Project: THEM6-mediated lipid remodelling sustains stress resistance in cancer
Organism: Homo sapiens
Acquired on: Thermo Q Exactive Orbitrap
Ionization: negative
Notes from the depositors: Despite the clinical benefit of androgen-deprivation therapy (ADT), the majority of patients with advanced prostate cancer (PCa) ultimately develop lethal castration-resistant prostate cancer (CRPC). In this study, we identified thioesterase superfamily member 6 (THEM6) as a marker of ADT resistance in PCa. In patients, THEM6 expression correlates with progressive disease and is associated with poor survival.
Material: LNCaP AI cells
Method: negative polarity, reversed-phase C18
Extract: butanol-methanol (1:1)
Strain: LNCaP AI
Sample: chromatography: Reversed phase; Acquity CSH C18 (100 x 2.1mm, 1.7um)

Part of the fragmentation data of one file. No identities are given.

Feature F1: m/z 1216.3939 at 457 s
[85.981,6]
[87.901,7]
[96.969,11]
[152.148,7]
[198.918,45]
[216.929,100]
[314.906,26]
[543.687,7]
[576.670,7]
[904.082,8]
[1169.355,6]

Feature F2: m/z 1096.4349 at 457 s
[78.959,34]
[89.048,8]
[96.970,100]
[113.952,8]
[173.006,9]
[176.936,34]
[194.947,44]
[216.929,10]
[505.558,8]
[530.012,9]
[796.177,10]
[802.507,32]

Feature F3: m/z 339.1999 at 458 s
[78.965,3]
[81.996,2]
[85.944,2]
[98.059,2]
[339.200,100]

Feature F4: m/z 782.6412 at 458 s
[59.002,2]
[76.094,2]
[78.959,24]
[108.940,2]
[168.043,58]
[264.022,2]
[322.193,2]
[469.731,3]
[506.040,3]
[687.393,3]
[722.620,100]
[723.632,4]

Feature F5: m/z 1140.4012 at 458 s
[94.926,13]
[96.970,21]
[195.903,17]
[198.917,29]
[216.928,20]
[224.845,19]
[275.227,16]
[300.866,64]
[318.877,100]
[336.887,27]
[538.963,20]

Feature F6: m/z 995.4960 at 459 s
[78.959,30]
[96.970,100]
[112.147,7]
[154.833,7]
[194.947,8]
[451.013,8]
[632.425,8]
[637.085,8]
[687.538,27]
[799.539,37]

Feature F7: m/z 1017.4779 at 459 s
[78.959,13]
[93.873,15]
[96.970,64]
[148.122,12]
[198.076,14]
[198.918,72]
[216.929,100]
[266.119,14]
[289.785,13]
[543.329,13]
[549.254,15]
[784.761,16]

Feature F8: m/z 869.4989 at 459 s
[96.960,11]
[121.834,3]
[152.996,7]
[191.199,3]
[254.242,4]
[255.233,38]
[259.892,3]
[305.249,100]
[306.251,3]
[309.088,3]
[311.669,3]
[332.167,3]
[541.694,4]
[592.975,3]
[603.059,4]
[643.370,3]
[643.493,3]
[771.520,43]
[783.680,4]

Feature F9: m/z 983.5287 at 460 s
[96.960,19]
[110.936,7]
[241.013,15]
[283.265,40]
[303.234,27]
[311.304,9]
[387.735,9]
[501.771,9]
[581.308,12]
[646.850,9]
[885.551,100]
[897.275,10]

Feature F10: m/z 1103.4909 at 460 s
[241.012,11]
[283.263,19]
[303.231,8]
[722.889,5]
[726.898,7]
[885.554,100]

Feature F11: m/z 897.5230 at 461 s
[78.959,23]
[96.960,42]
[96.970,100]
[116.074,7]
[152.996,6]
[164.956,6]
[281.249,82]
[307.265,76]
[597.897,7]
[687.545,12]
[799.549,78]

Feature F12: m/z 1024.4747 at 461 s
[78.959,34]
[96.970,100]
[176.936,30]
[194.946,25]
[207.984,3]
[376.203,5]
[673.263,4]
[728.162,3]
[754.296,3]
[828.517,6]

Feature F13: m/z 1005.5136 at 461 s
[70.894,12]
[303.232,23]
[783.905,17]
[885.571,100]

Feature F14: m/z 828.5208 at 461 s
[78.959,28]
[83.936,1]
[96.970,100]
[613.533,1]
[679.250,1]
[697.085,2]

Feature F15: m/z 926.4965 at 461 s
[78.959,27]
[83.988,1]
[96.970,100]
[126.886,1]
[176.936,18]
[194.946,11]
[275.853,1]
[524.037,2]
[532.125,2]
[828.537,2]
[894.416,2]

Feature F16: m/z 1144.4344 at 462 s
[96.970,32]
[102.924,2]
[176.936,3]
[194.947,3]
[196.114,3]
[198.918,48]
[207.094,3]
[216.908,5]
[216.929,100]
[237.047,2]
[314.904,10]
[331.782,2]
[334.193,3]
[507.443,3]
[657.005,3]
[837.338,3]
[999.959,3]

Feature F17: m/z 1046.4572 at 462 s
[78.959,24]
[96.970,64]
[125.034,4]
[176.936,8]
[194.947,7]
[198.918,55]
[216.929,100]
[275.025,4]
[938.972,5]

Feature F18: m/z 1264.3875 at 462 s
[96.970,15]
[198.918,13]
[216.928,30]
[300.866,97]
[318.878,100]
[336.886,90]
[541.615,8]
[637.963,9]
[757.027,8]

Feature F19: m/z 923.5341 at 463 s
[64.902,8]
[78.959,37]
[96.960,17]
[96.970,100]
[112.901,11]
[297.718,11]
[298.797,11]
[307.264,84]
[374.829,10]
[513.934,10]
[825.562,16]

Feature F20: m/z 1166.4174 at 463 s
[96.970,13]
[216.929,45]
[267.865,8]
[300.867,83]
[318.877,100]
[336.886,44]
[412.051,9]
[1113.842,11]

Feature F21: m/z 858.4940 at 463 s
[78.959,23]
[96.960,4]
[96.970,6]
[101.064,3]
[152.996,44]
[255.233,100]
[281.248,39]
[387.229,3]
[391.227,38]
[409.237,18]
[417.237,5]
[673.482,51]
[760.514,21]

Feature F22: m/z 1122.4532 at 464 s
[78.959,49]
[96.970,100]
[131.039,5]
[176.936,27]
[194.947,43]
[237.078,5]
[636.397,6]
[828.518,35]
[990.523,6]

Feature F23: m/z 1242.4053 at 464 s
[96.969,22]
[176.937,3]
[198.918,44]
[216.929,100]
[227.049,3]
[296.895,4]
[314.906,23]
[608.065,3]

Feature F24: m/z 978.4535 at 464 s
[74.962,7]
[78.959,15]
[152.996,71]
[255.233,96]
[281.249,40]
[391.226,64]
[409.232,8]
[478.548,9]
[518.255,17]
[673.482,63]
[760.516,65]
[782.501,100]

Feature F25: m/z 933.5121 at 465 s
[78.959,5]
[96.960,39]
[223.001,8]
[241.012,24]
[253.218,29]
[283.264,28]
[333.115,6]
[419.261,9]
[581.311,10]
[679.590,6]
[835.539,100]

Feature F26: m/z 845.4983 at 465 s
[96.960,11]
[112.986,1]
[152.996,12]
[171.006,2]
[255.233,34]
[281.249,100]
[282.252,4]
[391.226,1]
[465.260,1]
[483.273,3]
[747.521,44]
[748.523,4]

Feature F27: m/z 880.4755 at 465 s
[74.890,8]
[78.959,15]
[152.996,60]
[153.007,8]
[255.233,100]
[281.248,17]
[283.267,11]
[391.226,14]
[673.483,31]
[782.499,44]

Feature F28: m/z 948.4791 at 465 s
[78.959,39]
[81.944,7]
[96.970,99]
[111.097,8]
[198.918,100]
[216.929,77]
[542.204,9]

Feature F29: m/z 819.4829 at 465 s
[227.202,10]
[255.233,100]
[272.895,6]
[312.283,6]
[392.652,6]
[467.949,6]
[667.575,5]
[721.504,49]
[809.943,7]

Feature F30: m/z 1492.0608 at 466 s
[152.996,29]
[173.195,16]
[182.230,18]
[255.233,100]
[256.237,21]
[391.225,26]
[466.992,18]
[673.483,29]
[674.482,22]
[760.513,20]
[761.514,27]
[1218.135,19]
[1315.443,20]

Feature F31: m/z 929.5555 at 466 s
[78.959,29]
[96.970,49]
[152.995,22]
[171.006,100]
[175.993,14]
[281.250,20]
[283.265,67]
[293.174,12]
[356.311,13]
[612.190,16]
[701.519,20]
[721.827,14]

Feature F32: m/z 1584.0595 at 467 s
[152.995,4]
[199.859,3]
[241.012,8]
[241.209,4]
[253.217,10]
[256.848,4]
[283.264,22]
[297.036,5]
[419.255,7]
[421.329,4]
[532.681,6]
[760.213,5]
[790.863,6]
[835.540,100]
[1062.842,6]

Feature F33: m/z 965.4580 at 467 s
[97.030,3]
[223.009,4]
[255.234,31]
[281.249,100]
[340.993,4]
[540.980,5]
[721.086,4]
[747.519,83]
[867.481,14]

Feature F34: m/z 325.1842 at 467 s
[53.019,1]
[183.012,2]
[249.211,1]
[251.786,1]
[266.085,1]
[325.185,100]

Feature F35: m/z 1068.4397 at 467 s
[87.187,40]
[115.360,43]
[181.478,43]
[216.928,63]
[300.867,100]

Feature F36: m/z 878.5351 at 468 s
[78.959,27]
[96.970,100]
[345.738,2]
[348.824,2]
[479.752,2]
[541.882,2]
[542.309,2]
[623.188,2]

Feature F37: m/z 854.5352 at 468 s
[78.959,31]
[91.022,1]
[96.970,100]
[105.135,1]
[281.250,2]
[592.931,1]
[650.063,1]
[743.256,1]

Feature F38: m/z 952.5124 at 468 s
[78.959,30]
[96.970,100]
[144.956,2]
[176.936,16]
[194.947,11]
[255.861,2]
[567.114,2]
[702.320,2]
[749.021,2]
[836.534,2]

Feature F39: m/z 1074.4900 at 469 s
[78.959,33]
[96.970,100]
[176.936,10]
[194.946,16]
[198.917,8]
[212.946,4]
[216.928,8]
[325.185,8]
[538.803,5]
[547.634,4]
[812.375,5]
[832.055,5]
[878.537,6]
[992.681,5]
[1065.792,4]

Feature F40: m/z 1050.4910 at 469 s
[78.959,35]
[96.970,100]
[159.179,2]
[176.936,28]
[194.947,20]
[218.937,2]
[253.217,3]
[268.021,2]
[475.245,3]
[477.734,2]
[854.535,13]

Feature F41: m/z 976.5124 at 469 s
[74.890,3]
[75.026,3]
[78.959,30]
[96.970,100]
[135.181,4]
[147.190,3]
[176.936,14]
[194.947,7]
[198.918,3]
[346.306,4]
[749.182,4]
[814.952,4]

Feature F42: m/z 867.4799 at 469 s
[79.887,5]
[96.006,5]
[152.996,7]
[202.989,6]
[255.234,43]
[255.257,5]
[281.249,100]
[439.896,5]
[534.208,6]
[747.521,53]

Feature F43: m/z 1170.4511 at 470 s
[94.115,3]
[96.970,30]
[125.094,4]
[176.936,5]
[198.918,62]
[216.928,100]
[314.904,18]
[351.141,4]
[454.175,4]
[470.653,4]
[536.194,4]
[692.117,5]
[766.396,4]
[806.682,5]

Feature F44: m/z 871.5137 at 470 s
[96.113,1]
[96.960,6]
[112.986,1]
[152.996,5]
[193.229,1]
[281.249,100]
[282.253,2]
[325.170,1]
[331.267,2]
[333.012,1]
[341.335,1]
[417.244,1]
[509.289,2]
[524.523,1]
[640.628,2]
[773.537,38]
[774.547,2]

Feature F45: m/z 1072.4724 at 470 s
[78.959,29]
[96.970,46]
[104.948,4]
[120.850,3]
[176.936,6]
[194.947,7]
[198.918,71]
[216.929,100]
[296.895,4]
[307.939,4]
[314.906,5]
[385.250,4]
[653.013,4]
[708.959,5]
[834.779,5]

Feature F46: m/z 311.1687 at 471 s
[53.074,1]
[76.956,1]
[89.031,1]
[130.966,1]
[183.012,3]
[191.835,1]
[311.169,100]

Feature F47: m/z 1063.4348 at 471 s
[78.029,18]
[209.229,23]
[255.234,34]
[281.248,37]
[375.434,22]
[747.517,100]
[804.879,22]
[1051.997,29]

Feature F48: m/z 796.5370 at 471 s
[78.959,29]
[96.960,13]
[96.970,100]
[502.055,1]

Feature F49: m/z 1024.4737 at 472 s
[78.959,32]
[87.901,1]
[96.970,100]
[139.046,1]
[176.936,21]
[177.952,2]
[194.947,21]
[487.734,1]
[562.381,2]
[828.527,13]

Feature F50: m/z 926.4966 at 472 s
[78.959,23]
[96.970,100]
[176.936,16]
[194.947,12]
[828.521,3]

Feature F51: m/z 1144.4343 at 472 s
[96.970,41]
[176.936,9]
[194.947,2]
[198.918,58]
[210.027,2]
[216.928,100]
[296.895,2]
[314.905,16]
[1114.963,3]
